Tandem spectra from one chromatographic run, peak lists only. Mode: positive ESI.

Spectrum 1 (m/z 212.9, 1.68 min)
105.4,50; 107.0,59; 110.4,61; 116.0,46; 125.0,99; 126.0,64; 133.4,57; 143.0,48; 143.9,50; 154.0,55; 155.9,50; 157.0,48; 163.0,53; 166.9,55; 173.0,52; 174.0,50; 179.1,61; 192.4,50; 194.9,100; 201.0,59; 209.9,50; 213.0,47

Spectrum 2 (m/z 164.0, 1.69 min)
103.0,22; 107.0,39; 116.0,31; 125.0,29; 126.0,35; 127.0,20; 127.3,13; 134.0,100; 134.0,31; 134.5,35; 134.9,32; 139.0,22; 143.0,50; 143.5,32; 144.0,30; 144.0,20; 145.0,31; 146.0,24; 147.0,23; 151.1,15; 164.0,52; 164.1,21

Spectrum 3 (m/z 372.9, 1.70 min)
207.1,22; 223.6,29; 260.9,25; 264.9,22; 289.9,22; 294.4,27; 295.6,25; 310.4,23; 318.9,35; 323.2,25; 324.2,23; 324.6,31; 328.4,30; 331.4,22; 336.9,66; 345.9,23; 346.9,23; 351.4,24; 354.9,100; 355.9,35; 356.9,32; 372.9,51

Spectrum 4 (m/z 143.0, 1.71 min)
98.0,26; 98.0,44; 113.0,34; 115.0,37; 116.0,42; 122.5,40; 125.0,98; 126.0,41; 134.0,100; 134.9,39; 143.0,21

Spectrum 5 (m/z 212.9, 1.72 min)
107.0,39; 116.0,79; 125.0,34; 126.0,51; 134.0,100; 135.0,33; 143.0,61; 146.0,56; 153.5,43; 155.1,34; 164.9,60; 166.5,35; 171.6,43; 176.0,48; 186.9,38; 191.9,42; 194.0,37; 194.9,35; 198.0,51; 200.9,48; 212.9,40; 213.1,34

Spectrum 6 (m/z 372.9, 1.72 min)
151.8,21; 171.1,19; 194.6,24; 237.4,25; 275.9,19; 290.4,19; 292.3,21; 316.4,20; 317.4,21; 318.9,56; 320.9,20; 329.1,19; 336.9,43; 337.2,21; 337.9,30; 338.7,21; 338.9,21; 345.9,26; 352.9,20; 354.9,100; 356.9,30; 372.9,47

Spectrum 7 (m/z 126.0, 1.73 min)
107.0,100; 116.0,39; 126.0,48

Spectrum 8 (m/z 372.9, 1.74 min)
239.9,42; 279.9,42; 299.9,46; 310.4,42; 321.9,43; 322.9,44; 329.8,47; 336.1,39; 336.9,100; 337.9,67; 338.2,41; 345.1,37; 347.9,39; 349.1,39; 352.9,42; 354.9,83; 355.9,49; 356.8,38; 357.9,37; 369.2,39; 372.9,70; 373.2,39

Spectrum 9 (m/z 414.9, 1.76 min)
144.3,44; 260.9,55; 302.9,44; 310.8,54; 311.9,49; 324.4,46; 333.3,47; 336.9,48; 342.2,47; 342.9,45; 343.9,48; 350.9,46; 352.9,55; 355.5,48; 366.9,86; 373.9,58; 386.9,51; 389.4,56; 389.9,55; 397.9,48; 413.3,100; 414.9,58

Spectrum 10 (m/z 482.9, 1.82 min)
133.0,45; 191.4,54; 239.1,45; 265.9,48; 292.9,50; 310.9,100; 331.3,57; 343.7,44; 345.4,52; 369.4,51; 396.8,45; 399.3,44; 402.2,58; 406.2,57; 413.0,47; 418.8,44; 420.9,52; 429.3,55; 430.1,48; 434.1,46; 451.0,46; 451.8,46

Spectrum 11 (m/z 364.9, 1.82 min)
198.9,46; 239.9,37; 251.8,38; 267.9,43; 268.9,44; 278.9,45; 284.9,53; 294.9,43; 295.9,51; 300.9,66; 302.6,44; 314.4,52; 316.8,38; 316.9,40; 318.9,39; 326.3,41; 329.9,100; 336.9,50; 337.2,41; 340.9,40; 346.9,50; 365.2,39

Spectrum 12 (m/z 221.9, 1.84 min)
134.9,100; 154.9,29; 157.0,30; 164.0,30; 171.9,31; 172.0,30; 173.7,30; 181.0,61; 182.0,30; 182.9,33; 189.0,30; 189.1,46; 190.4,37; 198.2,30; 199.0,44; 199.0,35; 199.9,36; 200.0,56; 202.0,33; 208.9,33; 213.4,31; 217.0,32

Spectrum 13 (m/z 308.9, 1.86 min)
147.0,41; 216.2,52; 240.4,44; 240.9,41; 253.4,47; 261.4,47; 267.0,48; 269.9,41; 271.2,46; 272.9,43; 274.9,43; 278.6,45; 282.7,52; 284.4,43; 286.9,67; 288.9,43; 292.9,44; 297.9,46; 299.9,100; 303.2,54; 305.8,46; 309.1,48

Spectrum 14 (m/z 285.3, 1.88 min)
190.0,56; 216.9,53; 219.9,50; 225.9,50; 233.9,51; 243.4,50; 244.4,53; 244.9,52; 260.9,52; 261.4,53; 261.4,50; 261.9,53; 262.4,54; 262.9,80; 266.0,50; 268.9,65; 269.9,100; 270.4,55; 271.4,50; 271.9,73; 274.9,63; 279.8,57

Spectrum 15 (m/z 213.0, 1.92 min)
107.0,40; 107.5,35; 116.0,64; 116.5,34; 125.0,70; 126.0,63; 134.0,40; 134.9,43; 143.0,100; 143.9,38; 159.2,38; 162.0,34; 163.1,49; 173.0,33; 185.0,45; 192.4,40; 194.9,46; 200.6,43; 202.0,35; 206.0,48; 210.0,62; 212.9,53

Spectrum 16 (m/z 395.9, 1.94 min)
113.3,72; 120.1,64; 262.8,60; 290.9,57; 297.9,58; 299.9,68; 311.4,59; 314.9,60; 320.9,64; 320.9,58; 326.9,57; 332.2,64; 335.7,67; 348.4,59; 354.9,100; 356.2,60; 356.7,63; 362.9,72; 369.9,59; 377.9,74; 393.8,63; 395.9,98

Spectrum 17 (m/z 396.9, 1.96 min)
215.0,47; 222.4,44; 223.9,53; 238.1,47; 282.9,54; 282.9,53; 291.9,51; 305.9,50; 313.2,62; 336.9,100; 338.9,49; 339.6,59; 340.9,47; 341.4,58; 350.9,58; 354.9,58; 355.9,62; 371.4,44; 375.9,52; 376.0,64; 377.9,61; 390.3,45

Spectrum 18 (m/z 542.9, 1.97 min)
298.4,38; 314.9,40; 350.9,81; 392.9,39; 394.6,42; 411.9,37; 419.8,37; 428.8,46; 430.4,44; 445.7,39; 446.9,77; 457.8,50; 464.9,93; 465.9,36; 479.5,36; 489.3,47; 498.5,61; 498.5,44; 499.5,41; 507.5,100; 523.8,41; 543.2,42

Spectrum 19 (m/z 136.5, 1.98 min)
98.0,38; 107.0,37; 116.0,42; 116.5,14; 116.9,100; 124.0,41; 125.0,53; 126.3,15; 134.0,50; 134.9,90; 135.0,40; 136.1,12

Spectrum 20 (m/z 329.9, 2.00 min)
136.0,50; 200.4,50; 203.5,48; 209.1,55; 220.2,50; 230.9,48; 233.4,49; 241.9,54; 253.9,46; 258.9,56; 260.9,59; 264.9,55; 267.6,49; 270.9,46; 271.9,48; 272.4,50; 279.9,50; 281.9,100; 282.9,45; 289.4,52; 299.4,51; 300.4,47

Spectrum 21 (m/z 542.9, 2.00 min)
314.0,50; 329.9,51; 359.9,51; 375.8,50; 376.8,60; 409.9,60; 411.9,59; 429.9,71; 446.8,50; 446.9,57; 463.3,57; 464.9,99; 465.8,64; 477.8,52; 479.9,55; 498.5,100; 502.8,51; 507.5,85; 507.6,62; 510.0,54; 523.8,72; 527.6,74

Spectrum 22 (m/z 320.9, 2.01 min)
220.1,50; 227.0,51; 245.9,50; 250.4,57; 261.6,58; 264.4,69; 268.4,62; 269.9,52; 276.9,61; 277.4,64; 282.9,60; 286.9,56; 291.9,49; 298.4,52; 298.9,55; 299.9,49; 300.9,100; 307.9,54; 309.4,71; 309.9,91; 314.1,66; 316.2,55

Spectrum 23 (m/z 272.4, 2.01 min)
155.9,36; 183.1,28; 186.9,32; 198.9,51; 203.9,29; 212.9,30; 213.4,41; 214.9,52; 215.0,28; 216.9,40; 220.0,31; 232.4,30; 232.9,56; 235.0,100; 238.1,32; 245.4,30; 254.2,29; 255.9,31; 258.9,30; 259.1,34; 262.9,34; 269.9,54

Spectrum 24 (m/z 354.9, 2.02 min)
191.1,40; 212.9,100; 216.9,61; 223.4,45; 230.9,80; 242.9,55; 258.9,38; 262.5,40; 278.0,43; 280.4,50; 290.8,48; 293.9,43; 303.0,42; 306.9,40; 307.9,41; 311.4,42; 314.9,49; 315.9,42; 321.4,47; 323.9,41; 325.1,43; 329.8,41

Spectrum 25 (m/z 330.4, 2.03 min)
157.0,52; 174.9,61; 201.1,57; 214.9,54; 239.9,54; 260.9,76; 261.9,55; 263.9,58; 268.0,56; 268.9,52; 268.9,54; 270.9,51; 286.9,52; 287.4,51; 291.9,53; 296.4,55; 297.9,59; 299.6,51; 300.9,69; 308.9,100; 309.4,53; 312.9,64

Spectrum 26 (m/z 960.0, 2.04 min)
230.3,31; 560.5,23; 564.8,18; 678.7,16; 768.0,21; 768.7,8; 781.4,16; 796.7,6; 826.6,4; 852.6,25; 863.0,28; 864.6,15; 872.2,18; 880.6,13; 888.9,9; 927.4,11; 954.3,17; 958.3,10; 959.8,9; 960.0,100; 960.1,16

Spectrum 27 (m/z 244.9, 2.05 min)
135.6,36; 172.1,36; 180.9,36; 181.0,33; 185.9,37; 189.9,43; 191.7,39; 198.1,33; 198.1,35; 204.9,85; 209.4,33; 212.9,62; 217.0,36; 218.4,42; 220.4,36; 221.9,42; 230.9,35; 231.4,42; 231.9,61; 232.6,46; 235.0,36; 239.9,100

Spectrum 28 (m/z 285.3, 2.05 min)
144.0,40; 175.5,53; 175.9,42; 226.3,46; 233.9,76; 235.0,56; 236.0,47; 239.0,41; 239.1,47; 244.9,59; 253.9,43; 257.9,46; 259.2,45; 260.9,100; 261.7,44; 262.9,41; 263.9,60; 268.9,50; 269.9,77; 271.9,46; 273.9,47; 278.9,51

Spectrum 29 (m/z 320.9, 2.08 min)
181.8,44; 221.9,41; 225.9,42; 230.9,52; 230.9,39; 264.4,47; 270.7,41; 271.9,43; 272.9,47; 283.4,41; 290.9,39; 291.4,48; 291.9,41; 292.4,44; 297.9,38; 298.4,41; 299.9,100; 300.9,39; 301.1,40; 309.4,49; 309.9,38; 318.9,38

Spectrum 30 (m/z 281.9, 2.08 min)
146.0,48; 206.9,53; 207.9,44; 212.0,44; 224.9,44; 226.9,53; 227.9,43; 230.9,44; 234.9,62; 239.7,47; 240.4,48; 243.4,42; 246.1,47; 252.9,48; 259.4,42; 260.9,47; 261.0,45; 261.4,45; 262.9,50; 269.9,100; 272.4,47; 277.9,46

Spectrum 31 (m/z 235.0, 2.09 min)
133.9,11; 187.0,15; 191.9,45; 192.9,12; 194.9,14; 196.4,12; 198.9,48; 201.9,11; 208.9,12; 212.0,13; 212.9,11; 213.5,13; 213.9,22; 214.9,12; 216.9,69; 218.9,18; 219.5,13; 221.0,13; 221.9,12; 222.9,12; 235.0,100; 235.1,21

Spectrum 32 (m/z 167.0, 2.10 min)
97.2,30; 116.5,8; 116.9,17; 124.0,24; 124.2,12; 126.0,100; 134.5,24; 134.9,24; 135.0,31; 136.5,32; 140.9,22; 143.5,23; 144.0,17; 145.0,20; 147.0,13; 149.9,21; 153.0,22; 162.0,17; 165.0,28; 167.1,14

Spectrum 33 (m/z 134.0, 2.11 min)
98.0,17; 107.0,28; 108.4,4; 112.3,10; 114.0,10; 115.0,10; 115.9,6; 116.9,17; 125.0,28; 125.5,9; 134.0,100

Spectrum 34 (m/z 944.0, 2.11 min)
192.3,19; 374.4,35; 489.2,21; 555.2,31; 608.1,18; 677.3,25; 734.6,32; 750.6,24; 750.8,25; 751.0,39; 788.6,19; 806.7,13; 810.7,28; 837.2,22; 842.7,22; 844.6,36; 855.7,30; 860.3,15; 914.0,28; 924.9,18; 944.0,100; 944.1,27

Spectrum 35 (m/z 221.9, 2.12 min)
129.1,29; 134.9,49; 162.1,28; 162.9,28; 173.0,35; 175.0,32; 176.0,28; 180.6,29; 180.9,86; 181.0,28; 181.6,31; 183.1,28; 188.7,33; 191.4,33; 191.6,32; 196.5,31; 199.0,100; 200.6,34; 200.9,32; 201.0,38; 215.0,32; 216.1,29

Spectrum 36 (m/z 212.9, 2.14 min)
98.0,44; 104.0,39; 107.0,64; 116.0,39; 127.9,48; 134.0,71; 134.5,42; 143.0,100; 144.0,54; 155.0,38; 155.0,44; 155.5,45; 164.0,40; 164.5,39; 164.9,43; 173.0,41; 188.1,40; 190.5,43; 190.5,44; 192.5,43; 200.9,39; 212.9,72

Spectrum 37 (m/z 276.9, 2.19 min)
121.0,16; 149.0,15; 154.0,14; 180.9,35; 198.9,30; 199.0,29; 201.0,15; 201.7,16; 204.0,18; 205.1,22; 212.9,18; 216.9,21; 217.0,15; 217.9,19; 233.9,15; 235.0,100; 236.0,29; 253.0,30; 254.0,18; 257.1,14; 258.0,39; 262.4,15

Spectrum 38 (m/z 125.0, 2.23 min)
111.0,93; 116.9,100

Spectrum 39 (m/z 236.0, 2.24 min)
113.7,34; 114.7,32; 174.4,35; 177.9,35; 180.9,61; 189.4,34; 194.0,34; 198.9,100; 201.5,31; 203.4,36; 203.5,30; 206.9,33; 207.5,30; 208.1,31; 213.5,29; 214.1,34; 216.9,71; 217.0,51; 222.9,33; 232.5,36; 236.0,34; 236.1,31

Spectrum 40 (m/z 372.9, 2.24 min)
122.7,27; 148.9,28; 239.6,28; 256.9,27; 274.8,25; 311.4,28; 314.9,33; 316.4,30; 318.9,25; 319.0,29; 319.5,27; 319.9,27; 333.4,25; 336.9,32; 337.9,29; 339.9,26; 340.4,26; 354.9,100; 354.9,47; 355.9,33; 356.9,43; 359.4,26

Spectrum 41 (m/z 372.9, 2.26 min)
94.9,19; 184.6,17; 240.0,18; 264.1,20; 275.9,17; 279.3,17; 287.0,19; 288.9,23; 289.0,19; 308.9,17; 317.4,20; 331.0,17; 331.4,20; 334.9,18; 337.9,22; 349.9,19; 350.6,19; 350.7,17; 353.4,17; 354.9,100; 355.9,27; 356.9,22

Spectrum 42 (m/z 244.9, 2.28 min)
160.1,45; 162.0,45; 172.0,46; 173.5,50; 177.1,47; 192.1,50; 197.0,57; 199.9,50; 204.4,51; 204.9,52; 207.1,51; 208.4,48; 208.9,50; 210.5,78; 222.9,51; 228.0,49; 230.9,100; 232.0,48; 239.9,65; 240.1,50; 240.4,51; 240.9,52

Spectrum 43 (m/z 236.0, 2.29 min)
126.3,33; 128.0,35; 136.9,28; 153.0,29; 154.0,34; 156.8,31; 178.9,30; 180.9,29; 192.0,32; 192.9,29; 198.9,44; 200.9,31; 208.1,37; 208.4,35; 208.9,34; 210.0,29; 213.0,51; 216.9,100; 217.0,46; 218.0,28; 222.9,28; 235.9,53

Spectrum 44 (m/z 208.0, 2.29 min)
113.1,40; 129.9,38; 137.7,38; 139.0,47; 143.5,41; 144.6,44; 154.0,45; 155.9,36; 157.0,49; 159.0,42; 165.0,41; 167.0,43; 169.9,44; 175.0,60; 184.0,45; 185.0,100; 187.5,41; 193.0,38; 193.9,44; 194.0,43; 195.0,50; 198.5,43

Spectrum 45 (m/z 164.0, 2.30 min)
98.0,35; 107.0,44; 116.0,24; 116.5,24; 120.1,36; 125.0,35; 125.5,29; 132.3,32; 133.5,22; 134.0,100; 135.0,26; 137.0,26; 137.9,26; 140.0,28; 141.0,24; 143.0,82; 146.0,33; 149.1,26; 153.0,25; 155.0,24; 162.1,28; 164.0,54

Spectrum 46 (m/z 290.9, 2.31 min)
166.1,53; 209.0,52; 214.1,51; 222.9,54; 226.0,55; 233.9,56; 234.9,59; 242.9,57; 247.0,56; 249.6,51; 253.9,53; 255.0,53; 255.4,57; 258.4,66; 260.9,95; 263.0,61; 267.9,51; 268.9,79; 274.4,50; 275.9,54; 277.9,50; 279.0,100

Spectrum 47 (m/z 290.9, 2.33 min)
102.1,43; 170.9,100; 173.0,50; 196.9,46; 203.0,41; 214.1,55; 226.9,48; 239.9,57; 245.4,54; 248.1,42; 249.0,45; 249.8,41; 252.0,44; 252.4,47; 265.9,53; 268.9,45; 269.9,44; 271.9,57; 272.9,41; 276.9,52; 277.9,59; 278.9,46

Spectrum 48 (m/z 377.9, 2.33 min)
210.0,47; 229.0,54; 251.9,57; 261.0,55; 261.9,59; 275.4,48; 282.4,59; 282.6,51; 299.2,50; 300.9,48; 302.9,48; 307.0,61; 318.9,85; 328.0,75; 331.4,54; 334.4,49; 338.6,50; 354.9,64; 355.5,50; 361.4,50; 367.9,56; 377.9,100

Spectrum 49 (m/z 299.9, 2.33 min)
141.9,61; 172.1,53; 176.4,58; 215.9,55; 221.0,57; 224.9,58; 230.9,65; 232.9,61; 248.1,71; 255.0,64; 256.9,52; 259.6,53; 261.5,58; 264.4,57; 269.9,81; 270.4,53; 272.9,60; 272.9,69; 276.9,100; 283.9,68; 284.4,57; 296.4,55

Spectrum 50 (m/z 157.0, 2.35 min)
98.0,35; 107.0,28; 107.0,41; 108.3,23; 116.9,26; 117.0,26; 117.0,28; 118.5,31; 120.9,25; 121.8,26; 125.0,86; 125.0,33; 127.1,24; 134.0,100; 134.5,31; 138.5,26; 143.0,54; 144.0,34; 148.5,42; 155.0,31; 155.0,32; 157.0,26

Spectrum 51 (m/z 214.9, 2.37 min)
112.5,31; 129.0,29; 133.3,33; 134.0,33; 136.0,33; 137.0,34; 147.0,38; 157.0,32; 158.0,37; 163.0,32; 171.0,32; 173.5,32; 173.9,32; 175.0,29; 180.9,37; 182.9,63; 184.9,35; 190.5,32; 191.9,53; 193.0,40; 199.0,37; 200.9,100

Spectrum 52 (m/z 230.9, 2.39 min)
120.6,46; 131.1,42; 138.0,45; 146.8,48; 153.0,42; 155.9,47; 169.1,54; 188.6,46; 191.9,51; 193.4,54; 199.4,43; 199.9,46; 200.6,47; 201.0,46; 202.4,47; 207.0,47; 208.6,43; 212.9,100; 220.1,46; 221.9,52; 228.0,46; 230.9,75

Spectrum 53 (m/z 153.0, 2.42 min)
106.4,31; 113.2,11; 114.0,42; 116.9,58; 118.9,38; 123.7,28; 126.0,16; 128.0,38; 129.0,25; 129.0,32; 134.9,91; 135.9,23; 136.9,37; 153.0,100

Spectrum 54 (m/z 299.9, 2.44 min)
164.3,51; 203.4,61; 212.9,54; 214.9,52; 222.9,55; 230.9,52; 239.9,67; 245.9,61; 246.6,62; 248.9,100; 253.4,60; 258.9,87; 260.6,56; 267.0,55; 270.8,66; 279.0,72; 279.2,55; 279.9,56; 282.9,53; 287.2,53; 288.1,65; 290.6,66

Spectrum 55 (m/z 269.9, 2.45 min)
116.9,44; 141.4,49; 168.9,47; 180.9,60; 193.0,41; 194.9,42; 198.1,59; 212.9,64; 212.9,46; 213.4,41; 218.9,41; 221.9,100; 224.9,43; 230.9,83; 239.9,52; 240.5,59; 242.4,45; 246.0,43; 249.2,43; 256.6,52; 260.9,41; 268.3,48

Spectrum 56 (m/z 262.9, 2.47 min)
161.1,21; 161.5,21; 174.9,24; 175.4,25; 179.4,20; 198.9,26; 203.9,22; 204.9,22; 212.9,22; 214.1,21; 222.9,23; 226.9,29; 235.0,52; 240.0,24; 243.1,26; 243.1,21; 244.9,100; 247.7,29; 252.8,21; 253.0,27; 255.6,21; 262.9,36

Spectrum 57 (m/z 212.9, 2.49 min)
107.0,17; 125.0,17; 126.0,23; 126.5,16; 127.0,15; 132.9,16; 134.0,100; 136.0,17; 136.9,17; 143.0,36; 143.5,15; 144.0,16; 146.0,15; 155.0,21; 173.0,27; 180.5,17; 188.0,25; 191.9,24; 194.9,15; 209.9,27; 212.9,30; 213.0,23

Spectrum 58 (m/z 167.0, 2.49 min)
111.0,46; 118.9,44; 126.0,100; 127.5,41; 134.0,52; 135.0,58; 135.0,67; 136.0,47; 137.0,56; 143.0,64; 144.0,87; 145.5,52; 148.0,53; 149.0,31; 149.0,34; 150.0,52; 153.0,47; 153.1,5; 154.5,55; 159.0,59; 160.1,58; 165.0,46

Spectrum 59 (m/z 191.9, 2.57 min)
104.1,46; 109.1,46; 116.9,42; 126.2,40; 132.9,44; 135.0,39; 136.5,45; 149.1,42; 153.0,72; 155.0,46; 159.0,100; 160.1,50; 161.1,51; 165.0,39; 167.1,40; 168.1,54; 172.6,46; 177.1,66; 177.6,49; 185.0,48; 188.6,44; 192.1,54

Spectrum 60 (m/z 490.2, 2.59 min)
147.8,48; 204.1,49; 255.6,47; 314.9,68; 332.9,71; 336.8,46; 345.8,46; 352.1,52; 392.8,45; 393.7,44; 414.9,64; 428.9,99; 429.9,100; 434.6,43; 435.7,48; 446.9,89; 457.5,47; 463.2,48; 464.1,54; 464.9,79; 464.9,57; 487.5,56

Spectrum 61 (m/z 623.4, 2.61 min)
111.0,18; 129.1,18; 211.1,19; 217.1,19; 243.1,18; 259.2,28; 287.2,21; 311.6,23; 340.6,18; 391.1,18; 459.3,28; 472.9,20; 481.2,24; 504.9,18; 531.1,18; 541.7,28; 544.4,18; 545.2,22; 558.9,19; 578.2,23; 621.2,21; 623.4,100

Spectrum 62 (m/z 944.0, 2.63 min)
129.1,31; 175.1,32; 256.9,33; 312.1,33; 331.2,28; 331.9,33; 338.2,32; 427.6,40; 453.3,40; 531.3,35; 661.4,29; 682.2,29; 684.8,29; 735.3,32; 815.6,32; 846.4,33; 847.3,28; 892.9,33; 894.8,32; 898.8,44; 899.4,29; 944.0,100

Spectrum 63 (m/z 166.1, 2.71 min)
98.1,7; 99.0,48; 108.6,20; 113.5,55; 115.1,51; 116.5,48; 125.0,43; 125.1,10; 126.0,66; 133.0,58; 133.2,25; 134.0,90; 134.9,40; 136.9,59; 139.0,40; 143.0,74; 144.0,100; 146.1,24; 155.0,45

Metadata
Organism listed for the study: Montastraea annularis
Acquired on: maXis
Study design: Microbial isolates associated with the coral Montastraea annularis were profiled by mass spectrometry for molecular networking. The runs include isolate extracts, a media blank and a solvent blank.
Method: maXis
Project: M annularis microbial community isolates
